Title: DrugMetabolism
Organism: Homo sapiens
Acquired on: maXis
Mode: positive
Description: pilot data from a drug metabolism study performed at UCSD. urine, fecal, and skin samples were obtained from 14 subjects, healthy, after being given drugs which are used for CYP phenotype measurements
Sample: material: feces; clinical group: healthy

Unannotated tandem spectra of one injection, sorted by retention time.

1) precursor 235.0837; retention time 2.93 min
235.0861 ... 100
233.0777 ... 94
105.0317 ... 11
165.0487 ... 6
177.0901 ... 6
191.0725 ... 5
212.9783 ... 5
193.0937 ... 5
223.0109 ... 5
171.0275 ... 4
138.9755 ... 4

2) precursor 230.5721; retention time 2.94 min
105.0298 ... 100
215.0210 ... 34
179.0021 ... 25
150.0608 ... 21
197.0096 ... 19
145.0148 ... 19
160.9905 ... 18
149.0597 ... 16
163.0270 ... 11
106.0370 ... 10
207.0521 ... 9
225.0603 ... 9
181.0361 ... 6
146.0178 ... 5
143.0302 ... 5
196.9775 ... 4
209.0674 ... 4
219.9955 ... 4
111.1115 ... 4
207.0996 ... 3
163.0070 ... 3
168.0246 ... 3

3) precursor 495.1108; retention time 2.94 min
303.0346 ... 100
459.1331 ... 83
267.0537 ... 69
285.0648 ... 45
249.0456 ... 29
305.0270 ... 29
460.1370 ... 17
304.0405 ... 17
285.0309 ... 16
197.0078 ... 16
179.0007 ... 15
495.1138 ... 11
287.0221 ... 10
311.0785 ... 9
198.0062 ... 7
161.9920 ... 6
305.0675 ... 6
461.1241 ... 6
339.3459 ... 5
287.0625 ... 5
493.1603 ... 5
303.3666 ... 5

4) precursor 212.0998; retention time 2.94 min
149.0583 ... 100
105.0312 ... 29
150.0622 ... 12

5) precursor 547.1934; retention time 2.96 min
337.1055 ... 100
338.1097 ... 21
233.0790 ... 11
210.1210 ... 2

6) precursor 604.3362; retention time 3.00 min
604.3339 ... 100
522.0580 ... 12
601.8190 ... 12
337.1011 ... 12
490.3130 ... 12
232.1249 ... 12
383.0949 ... 10
488.7848 ... 10
221.1353 ... 9
227.0609 ... 9
601.3127 ... 9
449.2426 ... 9
499.6761 ... 9
280.9398 ... 8
505.9035 ... 8
89.0547 ... 8
199.1242 ... 8
249.1081 ... 8
295.1678 ... 8
355.1544 ... 8
478.1428 ... 8
286.3567 ... 8

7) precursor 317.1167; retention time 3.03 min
149.0577 ... 100
150.0610 ... 35
185.0393 ... 12
268.1213 ... 6
176.0351 ... 6
105.0327 ... 4
283.0290 ... 4
140.9835 ... 4
204.0042 ... 3
270.9319 ... 3
251.0976 ... 3
290.1713 ... 3
136.0144 ... 3
158.9912 ... 3
247.1287 ... 3
315.1765 ... 3
109.0604 ... 3
237.0281 ... 3
239.0714 ... 3
291.0370 ... 3
219.0222 ... 3
315.1347 ... 3

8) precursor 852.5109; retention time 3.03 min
852.5073 ... 100
233.0778 ... 19
289.1688 ... 10
653.0802 ... 9
163.0858 ... 8
285.1731 ... 8
234.0890 ... 8
586.7015 ... 8
837.6732 ... 7
374.1540 ... 7
442.2316 ... 7
538.8314 ... 6
850.2529 ... 6
535.9768 ... 6
613.1187 ... 6
101.0587 ... 6
234.1423 ... 6
423.1798 ... 6
709.2340 ... 6
849.2819 ... 6
668.0831 ... 6
741.8803 ... 6

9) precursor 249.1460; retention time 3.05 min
249.1475 ... 100
129.0500 ... 16
225.0779 ... 12
222.0592 ... 11
231.2722 ... 8
226.9534 ... 8
154.9080 ... 7
229.1004 ... 7
105.0320 ... 6
145.0063 ... 6
202.9354 ... 6
208.9463 ... 6
223.0644 ... 6
147.9917 ... 5

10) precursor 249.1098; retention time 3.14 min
249.1130 ... 100
180.0717 ... 13
225.9853 ... 12
183.0872 ... 12
237.1085 ... 11
139.0724 ... 9
178.0831 ... 9
145.0633 ... 8
159.0626 ... 8
149.0280 ... 7
153.1252 ... 7
215.1426 ... 7
215.9915 ... 7
240.9285 ... 7
213.1023 ... 6
215.0459 ... 6
140.8648 ... 6
206.9468 ... 6
132.9650 ... 5
180.0068 ... 5

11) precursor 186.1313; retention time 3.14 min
163.1157 ... 100
127.0900 ... 26
181.1230 ... 15
75.0218 ... 14
153.0516 ... 13
161.9690 ... 13
145.1054 ... 12
163.0867 ... 12
113.9632 ... 9
180.0125 ... 8
98.9856 ... 7
163.0034 ... 7
165.1055 ... 7
183.1146 ... 6
77.0040 ... 5

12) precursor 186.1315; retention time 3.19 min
163.1143 ... 100
181.1257 ... 34
127.0883 ... 20
145.1022 ... 20
162.0079 ... 18
75.0195 ... 14
161.0966 ... 13
153.9578 ... 9
181.9543 ... 9
79.0163 ... 9
146.9603 ... 7
160.9737 ... 7
163.0764 ... 6
164.1149 ... 6
101.0573 ... 6
128.0969 ... 6
182.1230 ... 6
159.9686 ... 5

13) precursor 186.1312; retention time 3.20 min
163.1146 ... 100
145.1030 ... 25
181.1270 ... 15
162.0491 ... 13
127.0919 ... 13
186.1286 ... 11
83.0877 ... 11
153.0962 ... 11
164.0614 ... 10
182.0365 ... 10
152.0566 ... 9
179.9778 ... 8
84.9580 ... 8
145.9306 ... 8
164.1076 ... 8
163.0764 ... 7
183.1063 ... 6
116.0002 ... 6
163.0243 ... 5

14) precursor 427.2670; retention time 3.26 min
427.2680 ... 100
425.2854 ... 17
407.2801 ... 12
239.0273 ... 11
99.0797 ... 11
409.3555 ... 11
97.0621 ... 11
278.0300 ... 11
313.0842 ... 11
351.0629 ... 11
421.9924 ... 11
210.9751 ... 9
327.1311 ... 9
385.1386 ... 9
395.1068 ... 9
176.0757 ... 9
237.2230 ... 9
241.1375 ... 8
404.8575 ... 8
324.1900 ... 8
365.1411 ... 8
201.0277 ... 7

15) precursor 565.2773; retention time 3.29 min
337.1033 ... 100
338.1088 ... 31
133.0803 ... 23
251.1499 ... 14
563.2724 ... 13
474.0297 ... 11
165.0573 ... 11
280.9402 ... 11
544.8259 ... 11
328.0263 ... 10
563.3586 ... 10
321.1447 ... 9
338.1471 ... 9
370.6854 ... 9
366.2109 ... 9
375.2223 ... 9
284.0284 ... 8
485.1097 ... 8
313.1567 ... 8
324.0522 ... 8
405.0033 ... 8
399.0757 ... 7

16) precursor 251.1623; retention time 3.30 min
251.1632 ... 100
212.0786 ... 8
191.0215 ... 7
214.0353 ... 7
128.9977 ... 6
215.0979 ... 5
105.9962 ... 5
180.0053 ... 5
226.9512 ... 5
209.0496 ... 5
214.9910 ... 5
217.0340 ... 5
233.1773 ... 4
174.8639 ... 4
191.0902 ... 4

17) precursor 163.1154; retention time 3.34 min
105.0289 ... 100
149.0626 ... 38
95.0058 ... 32
131.0581 ... 30
149.0417 ... 26
160.0729 ... 23
101.1069 ... 22
127.0902 ... 20
140.0607 ... 17
116.8861 ... 16

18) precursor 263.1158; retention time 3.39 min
261.1113 ... 100
263.1163 ... 26
105.0245 ... 3
186.9643 ... 3
233.0953 ... 3
136.9281 ... 2

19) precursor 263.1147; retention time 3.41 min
261.1109 ... 100
263.1131 ... 33
150.9167 ... 3
139.0670 ... 2
227.0425 ... 2

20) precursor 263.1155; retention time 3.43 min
261.1094 ... 100
263.1166 ... 25

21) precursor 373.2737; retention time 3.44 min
373.2776 ... 100
355.2658 ... 82
295.0880 ... 26
337.2506 ... 21
247.1725 ... 20
229.1730 ... 16
331.0718 ... 16
356.2653 ... 14
107.0871 ... 13
187.0889 ... 13
160.9887 ... 12
213.1327 ... 12
338.7126 ... 12
119.0803 ... 12
328.0007 ... 12
339.0062 ... 12
149.0553 ... 11
298.9946 ... 11
213.0730 ... 11
159.1194 ... 10
193.1172 ... 10
339.2516 ... 10

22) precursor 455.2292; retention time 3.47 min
455.2291 ... 100
229.0934 ... 5
301.1315 ... 5
335.1456 ... 5
149.0594 ... 5
349.1333 ... 5
345.2289 ... 4
172.1325 ... 4
178.1143 ... 4
268.1010 ... 4
299.1143 ... 4
440.7083 ... 4
179.1064 ... 4
366.7838 ... 4
367.0539 ... 4
373.9665 ... 4
396.4625 ... 4
334.1013 ... 4
444.0031 ... 4
453.2706 ... 4
127.0763 ... 3
214.1236 ... 3

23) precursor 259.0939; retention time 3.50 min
259.0973 ... 100
201.0882 ... 42
152.1423 ... 36
237.0582 ... 28
216.9004 ... 27
207.0600 ... 26
204.0453 ... 21
178.9848 ... 19

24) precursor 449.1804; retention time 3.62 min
449.1808 ... 100
333.0959 ... 22
259.1550 ... 12
447.2462 ... 12
357.2917 ... 12
171.1045 ... 11
430.2642 ... 10
285.0646 ... 8
295.2441 ... 7
394.1949 ... 7
222.9769 ... 7
429.2417 ... 7
225.1104 ... 6
295.0901 ... 6
167.0363 ... 6
228.2228 ... 6
321.2133 ... 6
333.1984 ... 6
133.0639 ... 6
404.2033 ... 6
260.1326 ... 6
315.0174 ... 6

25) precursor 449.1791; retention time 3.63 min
449.1810 ... 100
371.1828 ... 9
133.0641 ... 9
227.1261 ... 8
446.1526 ... 8
97.0585 ... 7
117.9947 ... 7
358.9937 ... 7
333.0972 ... 6
191.1075 ... 6
409.0630 ... 6
330.2017 ... 6
433.1435 ... 6
151.0983 ... 6
193.1224 ... 6
331.1487 ... 6
337.1054 ... 6
339.1392 ... 6
379.1803 ... 6
289.1316 ... 5
147.0418 ... 5
415.0507 ... 5

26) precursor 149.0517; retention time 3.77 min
105.0281 ... 100
129.0216 ... 26

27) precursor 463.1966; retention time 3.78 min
463.1946 ... 100
379.6676 ... 11
165.1219 ... 9
445.2375 ... 9
386.0386 ... 8
435.2331 ... 8
461.2847 ... 8
179.0083 ... 8
135.1159 ... 8
139.0078 ... 8
249.1553 ... 8
377.0533 ... 8
283.1745 ... 7
318.8779 ... 7
387.0109 ... 7
215.1486 ... 7
339.1554 ... 7
377.2179 ... 7
443.3134 ... 7
175.0264 ... 6
177.1254 ... 6
189.0384 ... 6

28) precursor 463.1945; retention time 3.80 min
463.1916 ... 100
287.2034 ... 17
446.3459 ... 11
460.3068 ... 11
121.1081 ... 9
127.1104 ... 9
403.2610 ... 9
362.8939 ... 9
161.1266 ... 8
251.1291 ... 8
365.1115 ... 8
247.1078 ... 8
299.1478 ... 8
355.2592 ... 8
383.3011 ... 7
429.2174 ... 7
298.0586 ... 7
348.1135 ... 7
207.0973 ... 7
282.2045 ... 7
358.9958 ... 7
399.1258 ... 7

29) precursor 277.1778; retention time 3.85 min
277.1801 ... 100
234.0342 ... 11
109.1052 ... 11
262.0497 ... 10
265.1699 ... 9
244.9328 ... 8
180.9421 ... 8
191.1781 ... 7
222.0985 ... 6
149.0568 ... 6
202.1350 ... 6
205.1821 ... 6
135.1172 ... 5
195.0682 ... 5
203.1081 ... 5
229.9986 ... 5
275.2540 ... 5

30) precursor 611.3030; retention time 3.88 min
611.3080 ... 100
609.3222 ... 14
365.1377 ... 13
609.2836 ... 11
337.1085 ... 10
547.5421 ... 8
365.1041 ... 7
196.1019 ... 7
553.1254 ... 7
400.1168 ... 6
99.0814 ... 6
299.1392 ... 6
423.2091 ... 6
446.6972 ... 6
180.1097 ... 5
286.0678 ... 5
471.9059 ... 5
474.9285 ... 5
107.0806 ... 5
217.0896 ... 5
223.0931 ... 5
461.0586 ... 5

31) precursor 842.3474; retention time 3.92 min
842.3492 ... 100
781.3238 ... 72
740.6135 ... 49
784.3373 ... 45
623.0251 ... 35
526.9957 ... 34
595.2341 ... 33
661.2885 ... 33
427.2029 ... 27
463.0179 ... 27
622.2298 ... 27
242.9738 ... 26
529.3469 ... 26
704.8927 ... 24
838.4557 ... 24
618.3082 ... 23
777.4122 ... 23
677.9951 ... 22
722.3015 ... 22
601.0634 ... 21
601.2392 ... 21
613.9257 ... 21

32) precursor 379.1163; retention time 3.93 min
379.1132 ... 100
377.0250 ... 11
377.1713 ... 9
138.0544 ... 9
339.0017 ... 8
369.0170 ... 7
195.0792 ... 7
229.1222 ... 7
314.1232 ... 7
149.0590 ... 6
363.3259 ... 6
135.0804 ... 6
250.9406 ... 5
335.9998 ... 5
337.0218 ... 5
355.8696 ... 5
363.1809 ... 5
160.9752 ... 4
377.2429 ... 4

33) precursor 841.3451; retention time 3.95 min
841.3448 ... 100
781.3215 ... 14
461.3366 ... 11
293.9870 ... 10
823.2562 ... 10
195.1195 ... 9
353.1515 ... 9
661.2811 ... 9
589.1614 ... 8
737.5381 ... 8
697.2698 ... 8
721.3032 ... 8
243.1110 ... 7
307.2117 ... 7
709.5746 ... 7
747.0948 ... 7
339.2086 ... 7
147.0826 ... 7
183.1005 ... 7
325.1575 ... 7
338.1155 ... 7
622.0198 ... 7

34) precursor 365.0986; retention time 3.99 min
365.1033 ... 100
294.8746 ... 11
286.1075 ... 10
304.8412 ... 9
306.9614 ... 9
235.0896 ... 9
340.1335 ... 8
297.1545 ... 8
163.0812 ... 8
255.0363 ... 8
325.1351 ... 8
322.9157 ... 7
249.1428 ... 7
319.1996 ... 7
290.1427 ... 6
243.1034 ... 6
277.2135 ... 6
311.1216 ... 6
341.2307 ... 5
363.1653 ... 5
95.0786 ... 5
205.1191 ... 5

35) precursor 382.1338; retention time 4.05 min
382.1383 ... 100
211.0605 ... 27
259.1014 ... 25
127.1083 ... 20
229.0844 ... 20
311.1620 ... 19
165.1264 ... 17
135.1149 ... 17
348.1248 ... 16
345.2406 ... 16
149.0593 ... 15
169.0671 ... 14
249.1779 ... 14
275.2055 ... 14
142.9789 ... 13
221.1187 ... 12
237.1050 ... 12
270.9471 ... 12
105.0321 ... 11
306.1411 ... 11
335.2076 ... 11
351.0056 ... 11

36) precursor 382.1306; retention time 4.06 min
382.1363 ... 100
193.1198 ... 16
341.0993 ... 13
213.0394 ... 13
288.0820 ... 12
111.0444 ... 11
341.9850 ... 11
141.0452 ... 11
203.1373 ... 10
320.2247 ... 10
339.1503 ... 10
364.1279 ... 10
171.0720 ... 9
268.1190 ... 9
364.2841 ... 9
315.0905 ... 9
327.0492 ... 9
339.2188 ... 9
370.0127 ... 8
254.9048 ... 8
323.1743 ... 8
335.2079 ... 8

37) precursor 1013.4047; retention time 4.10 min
954.3884 ... 100
953.4039 ... 73
883.3048 ... 58
653.2914 ... 56
717.1213 ... 52
650.9167 ... 47
857.7247 ... 47
214.0511 ... 45
662.7479 ... 42
299.9906 ... 41
946.0746 ... 41
738.5842 ... 39
768.3588 ... 39
897.8886 ... 39
184.0705 ... 38
552.0596 ... 38
121.0251 ... 36
651.0642 ... 36
702.2164 ... 36
773.3306 ... 36
877.2366 ... 36
539.5862 ... 34

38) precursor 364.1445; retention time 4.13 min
341.1246 ... 100
137.1198 ... 83
359.1405 ... 55
152.0928 ... 52
173.1365 ... 50
364.1461 ... 47
267.0685 ... 45
235.1411 ... 41
232.0823 ... 40
163.0723 ... 38
307.1193 ... 36
250.0678 ... 34
197.0768 ... 33
312.9884 ... 31
230.8985 ... 29
243.0916 ... 28
280.0571 ... 28
323.0655 ... 28

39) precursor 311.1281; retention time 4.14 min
311.1288 ... 100
121.0986 ... 18
142.9383 ... 18
275.2011 ... 10
294.2229 ... 8
309.1634 ... 7
99.0423 ... 7
202.0691 ... 7
283.0907 ... 7
249.2188 ... 6
249.1956 ... 6
295.2212 ... 6
221.1407 ... 5
264.2371 ... 5

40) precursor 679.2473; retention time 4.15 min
365.1354 ... 100
337.1040 ... 39
366.1397 ... 16
338.1087 ... 9
635.1826 ... 7
149.0548 ... 7
620.2363 ... 5
325.0187 ... 4
555.2375 ... 4
530.2048 ... 4
382.1078 ... 4
677.1888 ... 4
660.0844 ... 3
263.2440 ... 3
332.1620 ... 3
121.0600 ... 3
367.1388 ... 3
571.9636 ... 3
633.2933 ... 3
367.2180 ... 3
363.1311 ... 3
127.1010 ... 3

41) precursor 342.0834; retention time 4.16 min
149.0581 ... 100
105.0308 ... 91
283.0262 ... 61
265.0152 ... 20
342.0848 ... 16
239.0003 ... 15
284.0301 ... 11
212.9857 ... 10
163.0735 ... 8
266.0193 ... 7
340.1130 ... 7
150.0609 ... 5
182.9724 ... 5
194.9723 ... 4
106.0341 ... 4
281.0311 ... 4
285.0211 ... 4
267.0223 ... 4
239.9995 ... 3
196.9545 ... 3
282.9810 ... 3
263.0184 ... 3

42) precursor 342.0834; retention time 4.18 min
149.0587 ... 100
283.0265 ... 83
105.0303 ... 75
265.0164 ... 24
342.0816 ... 22
239.0005 ... 15
150.0616 ... 13
284.0309 ... 12
281.0360 ... 8
267.0184 ... 8
340.1162 ... 7
163.0754 ... 6
212.9839 ... 6
285.0279 ... 5
200.9835 ... 4
266.0205 ... 3
287.0235 ... 3
240.0026 ... 3
263.0192 ... 3
106.0356 ... 3
221.9919 ... 2
180.9790 ... 2

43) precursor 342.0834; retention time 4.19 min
149.0587 ... 100
105.0311 ... 96
283.0269 ... 79
163.0726 ... 19
340.1090 ... 16
265.0172 ... 16
342.0877 ... 12
267.0168 ... 12
284.0276 ... 12
281.0309 ... 9
182.9718 ... 8
212.9848 ... 8
238.9978 ... 7
150.0654 ... 6
106.0326 ... 6
340.2542 ... 4
194.9734 ... 4
285.0239 ... 4
220.9915 ... 4
263.0133 ... 3
196.9484 ... 3
215.0007 ... 3

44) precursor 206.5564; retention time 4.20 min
105.0301 ... 100
195.0480 ... 31
197.0133 ... 17
204.0604 ... 13
194.9735 ... 11
189.1701 ... 10
81.0294 ... 8
173.1202 ... 7
178.9953 ... 7
105.0651 ... 6
196.9541 ... 6
131.0864 ... 6
160.9900 ... 6
166.9774 ... 6
107.0838 ... 6
144.0047 ... 6
195.9488 ... 5
182.9780 ... 5

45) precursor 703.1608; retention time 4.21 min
407.0563 ... 100
408.0610 ... 41
409.0586 ... 26
389.0460 ... 22
410.0571 ... 17
703.1588 ... 11
391.0427 ... 11
548.1848 ... 10
316.6759 ... 10
390.0472 ... 9
701.3716 ... 8
358.2418 ... 7
523.3961 ... 7
373.2340 ... 6
391.2950 ... 6
429.2420 ... 6
285.0765 ... 6
411.0688 ... 6
430.0680 ... 6
570.9691 ... 6
586.2450 ... 5
205.0198 ... 5

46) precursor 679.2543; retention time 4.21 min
365.1364 ... 100
337.1043 ... 51
366.1409 ... 16
338.1078 ... 16
363.1219 ... 7
263.2348 ... 5
367.1404 ... 4
409.0232 ... 3
472.1074 ... 3
610.8267 ... 3
242.1879 ... 3
481.3250 ... 3
482.2270 ... 3
123.1101 ... 3
437.1349 ... 3
522.1797 ... 3
255.1100 ... 3
409.0654 ... 3
164.0589 ... 2
295.2302 ... 2
337.2387 ... 2
476.7256 ... 2

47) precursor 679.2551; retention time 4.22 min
365.1385 ... 100
337.1088 ... 33
366.1413 ... 15
338.1109 ... 9
363.1244 ... 8
508.2680 ... 5
495.8279 ... 5
677.3942 ... 5
407.0604 ... 4
439.2660 ... 4
171.1010 ... 4
435.7153 ... 4
121.1030 ... 4
245.2193 ... 4
450.1542 ... 4
479.7134 ... 4
645.3212 ... 4
402.0776 ... 4
140.1049 ... 3
669.1900 ... 3
557.1499 ... 3
591.0125 ... 3

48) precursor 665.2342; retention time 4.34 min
351.1241 ... 100
337.1034 ... 32
352.1264 ... 24
338.1097 ... 15
189.1125 ... 10
369.1971 ... 8
219.1415 ... 8
211.0614 ... 7
260.0768 ... 7
353.1356 ... 7
595.0366 ... 6
157.0599 ... 6
498.0427 ... 6
608.1021 ... 6
215.0522 ... 6
398.1971 ... 6
251.1282 ... 6
351.1738 ... 6
401.0691 ... 6
555.2980 ... 6
640.9968 ... 6
659.0158 ... 6

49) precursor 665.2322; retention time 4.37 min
337.1037 ... 100
351.1217 ... 99
352.1256 ... 39
338.1073 ... 26
663.4428 ... 13
466.2302 ... 12
556.2308 ... 10
276.1306 ... 9
429.2329 ... 9
337.2945 ... 9
445.0272 ... 9
593.0219 ... 9
344.0819 ... 8
325.2450 ... 8
498.9038 ... 8
467.2631 ... 7
575.1066 ... 7
605.3581 ... 7
473.2992 ... 7
615.2061 ... 7
642.3985 ... 7
248.7249 ... 6

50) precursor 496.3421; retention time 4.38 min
496.3441 ... 100
184.0736 ... 62
104.1039 ... 29
373.0296 ... 10
313.2777 ... 9
337.0972 ... 9
188.1056 ... 9
494.3225 ... 8
212.9868 ... 8
477.2540 ... 8
493.1918 ... 8
244.9969 ... 7
339.2125 ... 7
424.2422 ... 7
296.1700 ... 6
333.2341 ... 6
478.3436 ... 6
325.1958 ... 6
160.9697 ... 6
283.0404 ... 6
424.5200 ... 6
221.1517 ... 5

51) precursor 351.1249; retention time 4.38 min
351.1205 ... 100
105.0348 ... 13
217.0247 ... 12
151.0887 ... 11
323.1081 ... 9
329.2268 ... 8
348.2442 ... 8
312.8149 ... 7
282.1888 ... 7
303.1106 ... 7
331.1848 ... 6
327.1855 ... 6
335.2985 ... 6

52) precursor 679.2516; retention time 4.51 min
337.1046 ... 100
365.1371 ... 71
338.1095 ... 24
366.1391 ... 19
337.0654 ... 5
339.1148 ... 3
177.1112 ... 3
367.1452 ... 3
676.4172 ... 3
133.0848 ... 2
435.2636 ... 2
576.2220 ... 2

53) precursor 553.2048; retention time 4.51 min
553.2061 ... 100
149.0582 ... 14
551.3295 ... 9
551.5781 ... 7
206.7789 ... 6
550.3249 ... 5
168.1052 ... 5
500.1988 ... 5
365.1343 ... 4
133.0838 ... 4
182.0532 ... 4
385.2185 ... 4
348.1703 ... 4
550.6267 ... 4
410.2083 ... 3
473.0176 ... 3
514.1862 ... 3
551.6302 ... 3
85.0983 ... 3
87.0377 ... 3
223.1551 ... 3
321.1197 ... 3

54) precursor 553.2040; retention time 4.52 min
553.2060 ... 100
551.5682 ... 17
551.3240 ... 12
193.0881 ... 4
343.2261 ... 4
149.0570 ... 3
133.0834 ... 3
194.0873 ... 3
337.1016 ... 2
551.6541 ... 2
488.9276 ... 2
515.2503 ... 2
302.0147 ... 2
333.1067 ... 2
388.3018 ... 2
174.1331 ... 2
221.0787 ... 2
550.0610 ... 2
177.1137 ... 2
537.0285 ... 2
537.3600 ... 2
549.6605 ... 2

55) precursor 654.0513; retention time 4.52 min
337.1046 ... 100
654.0503 ... 28
338.1092 ... 17
319.2020 ... 4
435.2910 ... 4
289.1954 ... 3
335.1734 ... 3
395.1833 ... 3
646.7556 ... 3
652.3800 ... 3
610.6854 ... 3
177.1111 ... 3
89.0553 ... 3
353.2070 ... 3
271.1767 ... 2
247.2157 ... 2
281.0962 ... 2
444.0976 ... 2
618.3961 ... 2
450.0538 ... 2
651.3575 ... 2
146.0964 ... 2

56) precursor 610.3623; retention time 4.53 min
610.3565 ... 100
337.1095 ... 39
133.0847 ... 25
608.7053 ... 24
608.0200 ... 22
547.2781 ... 19
607.3513 ... 17
89.0552 ... 16
144.0770 ... 15
429.3372 ... 15
595.1657 ... 14
608.3676 ... 13
311.2057 ... 13
602.7130 ... 11
430.7106 ... 11
312.1887 ... 10
603.3762 ... 10
90.0603 ... 10
424.6871 ... 10
392.7140 ... 10
551.6480 ... 10
79.0521 ... 9

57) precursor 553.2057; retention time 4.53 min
553.2021 ... 100
551.3243 ... 13
551.5715 ... 5
333.0973 ... 5
551.6626 ... 4
144.0789 ... 3
551.4373 ... 2
106.0457 ... 2
367.1855 ... 2
547.3277 ... 2
337.1096 ... 2
270.8260 ... 2
431.1927 ... 2
445.2457 ... 2
468.1594 ... 2
550.3231 ... 2
550.5740 ... 2
550.9203 ... 2
438.1765 ... 2
305.1485 ... 2
337.8545 ... 2
515.2864 ... 2

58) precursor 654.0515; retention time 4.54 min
654.0480 ... 100
337.1067 ... 22
652.3926 ... 12
652.0393 ... 10
338.1084 ... 10
133.0857 ... 10
89.0565 ... 9
291.2327 ... 8
353.1816 ... 7
177.1155 ... 6
166.0944 ... 6
221.1362 ... 5
247.2106 ... 4
419.2307 ... 4
651.4062 ... 4
337.1676 ... 4
365.1342 ... 4
311.7082 ... 3
231.8640 ... 3
289.1894 ... 3
85.0942 ... 3
339.1171 ... 3

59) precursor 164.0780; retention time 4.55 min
105.0306 ... 100
164.0771 ... 29
106.0349 ... 12

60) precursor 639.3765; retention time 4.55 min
639.3729 ... 100
637.7057 ... 12
177.1095 ... 7
636.4332 ... 6
637.3624 ... 6
199.1253 ... 5
210.1170 ... 5
291.2335 ... 5
133.0828 ... 5
605.0174 ... 4
221.1364 ... 4
366.1371 ... 4
265.1775 ... 4
89.0542 ... 3
617.6972 ... 3
124.0789 ... 3
147.0379 ... 3
166.0900 ... 3
247.2010 ... 3
299.1446 ... 3
573.7016 ... 3
593.6351 ... 3

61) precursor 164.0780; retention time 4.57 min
105.0308 ... 100
164.0781 ... 40
106.0347 ... 11

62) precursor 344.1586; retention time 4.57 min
163.0742 ... 100
105.0304 ... 15
164.0784 ... 11

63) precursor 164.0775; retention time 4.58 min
105.0310 ... 100
164.0772 ... 40
106.0350 ... 11
